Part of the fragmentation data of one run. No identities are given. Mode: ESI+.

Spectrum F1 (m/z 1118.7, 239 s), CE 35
peak_mz = [359.2, 442.6, 468.4, 482.7, 501.3, 514.2, 528.4, 541.1, 621.8, 630.2, 732.5, 739.4, 1082.8, 1105.0]
ab = [64, 62, 79, 63, 83, 65, 90, 63, 65, 91, 100, 61, 89, 72]

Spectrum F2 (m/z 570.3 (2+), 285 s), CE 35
peak_mz = [270.7, 270.7, 505.8, 506.3, 539.3, 541.3, 541.3, 541.8, 541.8, 542.3, 561.3, 561.3, 561.8, 872.5]
ab = [7, 6, 8, 5, 5, 28, 100, 16, 60, 14, 5, 20, 15, 6]

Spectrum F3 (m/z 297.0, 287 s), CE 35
peak_mz = [74.9, 104.2, 111.0, 129.1, 149.0, 159.8, 172.2, 172.4, 190.0, 233.3, 251.1, 254.9, 257.9, 279.0]
ab = [62, 58, 66, 73, 68, 70, 77, 59, 66, 62, 94, 100, 60, 57]

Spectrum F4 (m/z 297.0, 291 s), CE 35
peak_mz = [74.5, 75.5, 86.8, 106.5, 153.7, 154.4, 211.4, 215.3, 223.5, 242.2, 254.9, 263.0, 273.0, 276.3]
ab = [49, 47, 49, 51, 54, 45, 52, 56, 45, 56, 100, 53, 85, 47]

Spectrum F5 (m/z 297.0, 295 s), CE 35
peak_mz = [72.1, 78.8, 91.9, 94.2, 95.1, 105.7, 113.1, 113.4, 134.1, 162.5, 176.5, 224.6, 254.9, 265.6]
ab = [39, 39, 41, 32, 34, 33, 35, 34, 32, 39, 35, 35, 100, 35]

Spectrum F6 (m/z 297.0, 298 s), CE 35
peak_mz = [77.2, 94.4, 95.6, 119.9, 132.8, 136.5, 166.7, 175.3, 184.1, 189.6, 204.8, 254.9, 265.5, 273.0]
ab = [21, 24, 24, 27, 23, 24, 25, 23, 20, 21, 23, 100, 23, 40]

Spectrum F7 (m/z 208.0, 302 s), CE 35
peak_mz = [52.1, 54.6, 73.9, 79.6, 81.2, 81.6, 82.7, 95.7, 96.3, 108.2, 140.1, 153.5, 154.3, 159.8]
ab = [76, 78, 82, 82, 79, 78, 80, 85, 85, 82, 90, 83, 83, 100]

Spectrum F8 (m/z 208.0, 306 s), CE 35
peak_mz = [70.9, 73.2, 82.6, 83.4, 83.5, 100.8, 106.1, 109.0, 115.6, 119.1, 151.1, 158.4, 166.4, 189.8]
ab = [100, 95, 94, 89, 89, 90, 90, 92, 89, 95, 90, 97, 92, 99]

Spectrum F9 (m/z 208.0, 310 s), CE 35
peak_mz = [69.6, 71.6, 72.2, 73.9, 75.5, 79.0, 80.2, 98.8, 106.7, 135.6, 163.4, 183.3, 188.3, 190.5]
ab = [76, 75, 85, 76, 96, 78, 78, 100, 74, 74, 78, 83, 80, 80]

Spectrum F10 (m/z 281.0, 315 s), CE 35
peak_mz = [69.4, 71.2, 71.5, 77.3, 92.3, 112.3, 120.0, 125.8, 137.9, 221.8, 226.0, 240.0, 240.0, 258.0]
ab = [4, 3, 4, 3, 4, 4, 4, 4, 3, 3, 4, 23, 100, 36]

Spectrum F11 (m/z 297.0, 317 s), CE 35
peak_mz = [75.1, 84.5, 88.0, 90.0, 100.6, 105.4, 108.4, 108.9, 152.5, 186.7, 194.1, 254.9, 273.0, 281.9]
ab = [33, 31, 32, 34, 33, 33, 31, 36, 35, 31, 32, 100, 36, 34]

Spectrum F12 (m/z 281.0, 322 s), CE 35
peak_mz = [89.2, 100.6, 114.4, 120.0, 156.9, 176.4, 191.5, 229.4, 238.2, 240.0, 240.0, 258.0, 259.9, 268.9]
ab = [5, 6, 5, 7, 5, 5, 5, 5, 5, 23, 100, 35, 7, 9]

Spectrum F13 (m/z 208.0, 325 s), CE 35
peak_mz = [52.1, 66.4, 73.2, 86.9, 95.2, 99.7, 101.3, 112.5, 113.8, 138.5, 146.6, 173.4, 194.9, 196.6]
ab = [98, 93, 97, 97, 87, 97, 89, 88, 96, 89, 98, 90, 93, 100]

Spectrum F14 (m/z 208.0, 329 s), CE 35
peak_mz = [52.1, 68.8, 73.3, 78.5, 88.4, 95.6, 113.0, 130.4, 133.1, 156.1, 156.9, 180.6, 181.2, 192.5]
ab = [100, 73, 81, 71, 72, 72, 71, 73, 71, 75, 77, 74, 73, 76]

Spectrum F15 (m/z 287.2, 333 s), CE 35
peak_mz = [76.9, 77.2, 79.7, 90.1, 97.2, 103.9, 120.9, 126.8, 134.3, 157.7, 172.6, 195.3, 212.9, 268.9]
ab = [71, 80, 79, 65, 73, 71, 62, 70, 76, 72, 65, 75, 70, 100]

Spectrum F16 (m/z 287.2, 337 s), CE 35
peak_mz = [77.6, 85.3, 88.6, 91.4, 99.5, 115.6, 123.6, 133.9, 159.2, 187.0, 199.7, 200.7, 223.5, 226.0]
ab = [92, 84, 88, 84, 85, 90, 89, 90, 93, 87, 92, 96, 100, 97]

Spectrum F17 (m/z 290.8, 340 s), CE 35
peak_mz = [72.8, 78.5, 87.1, 103.4, 163.2, 179.2, 185.6, 206.9, 206.9, 207.3, 208.8, 216.5, 218.4, 223.5]
ab = [5, 5, 5, 11, 6, 5, 5, 40, 100, 5, 5, 5, 5, 5]

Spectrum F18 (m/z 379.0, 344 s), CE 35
peak_mz = [104.5, 155.0, 209.0, 310.0, 310.0, 311.0, 311.0, 362.0]
ab = [11, 3, 100, 10, 29, 5, 12, 4]

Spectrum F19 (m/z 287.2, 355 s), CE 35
peak_mz = [96.6, 105.5, 108.6, 121.3, 132.5, 142.7, 185.1, 223.5, 250.9, 260.8, 268.9, 268.9, 269.3, 274.5]
ab = [6, 6, 5, 4, 5, 5, 6, 6, 21, 6, 16, 100, 5, 5]

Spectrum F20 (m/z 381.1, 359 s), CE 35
peak_mz = [91.6, 102.2, 140.7, 156.0, 209.0, 295.9, 311.0, 312.0, 312.0, 335.1, 362.1, 362.1, 363.1, 363.1]
ab = [5, 4, 4, 4, 5, 4, 17, 15, 88, 27, 17, 100, 5, 17]

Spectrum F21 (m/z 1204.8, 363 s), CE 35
peak_mz = [322.9, 334.3, 411.7, 444.6, 462.3, 487.9, 554.8, 557.4, 599.0, 623.3, 744.9, 796.7, 797.8, 913.3]
ab = [72, 85, 88, 73, 79, 73, 100, 76, 86, 75, 78, 89, 82, 85]

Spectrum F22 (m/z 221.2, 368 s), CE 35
peak_mz = [52.1, 55.8, 65.2, 79.6, 85.4, 92.2, 95.5, 102.1, 103.0, 115.0, 116.3, 117.6, 124.2, 221.2]
ab = [7, 6, 6, 6, 6, 6, 6, 6, 6, 6, 6, 6, 6, 100]

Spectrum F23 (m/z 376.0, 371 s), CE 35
peak_mz = [154.0, 308.0, 308.0]
ab = [5, 20, 100]

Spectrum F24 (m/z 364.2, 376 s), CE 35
peak_mz = [115.4, 173.1, 268.1, 268.1, 310.1, 328.1, 328.2, 346.2]
ab = [2, 11, 5, 19, 4, 5, 26, 100]

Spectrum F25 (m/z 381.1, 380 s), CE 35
peak_mz = [92.9, 104.2, 108.1, 117.8, 122.3, 139.3, 151.0, 154.9, 223.5, 247.7, 312.0, 313.0, 343.5, 351.2]
ab = [35, 32, 31, 33, 28, 28, 41, 36, 52, 44, 100, 52, 28, 36]

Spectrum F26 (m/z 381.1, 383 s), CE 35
peak_mz = [91.0, 94.1, 156.0, 188.9, 201.0, 216.1, 219.0, 264.3, 270.1, 312.0, 312.0, 313.0, 313.0, 342.7]
ab = [5, 4, 10, 4, 14, 5, 16, 4, 5, 35, 100, 10, 34, 4]

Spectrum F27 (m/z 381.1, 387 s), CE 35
peak_mz = [104.0, 156.0, 156.5, 201.0, 219.0, 312.0, 312.0, 313.0, 313.0]
ab = [3, 12, 3, 3, 4, 35, 100, 10, 31]

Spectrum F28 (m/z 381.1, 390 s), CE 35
peak_mz = [94.2, 99.9, 115.4, 156.0, 157.8, 163.6, 181.3, 229.0, 249.5, 311.0, 312.0, 312.0, 313.0, 370.8]
ab = [3, 3, 3, 4, 3, 3, 3, 3, 3, 15, 17, 100, 3, 3]

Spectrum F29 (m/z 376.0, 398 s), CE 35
peak_mz = [154.0, 308.0, 308.0]
ab = [5, 20, 100]

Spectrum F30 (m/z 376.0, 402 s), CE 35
peak_mz = [102.7, 154.0, 308.0]
ab = [2, 11, 100]

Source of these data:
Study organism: Lotus japonicus
MS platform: LTQ-FT (Thermo Fisher Scientific)
Sample: ecotype: MG-20; tissue: leaf; organism: Lotus japonicus
Project: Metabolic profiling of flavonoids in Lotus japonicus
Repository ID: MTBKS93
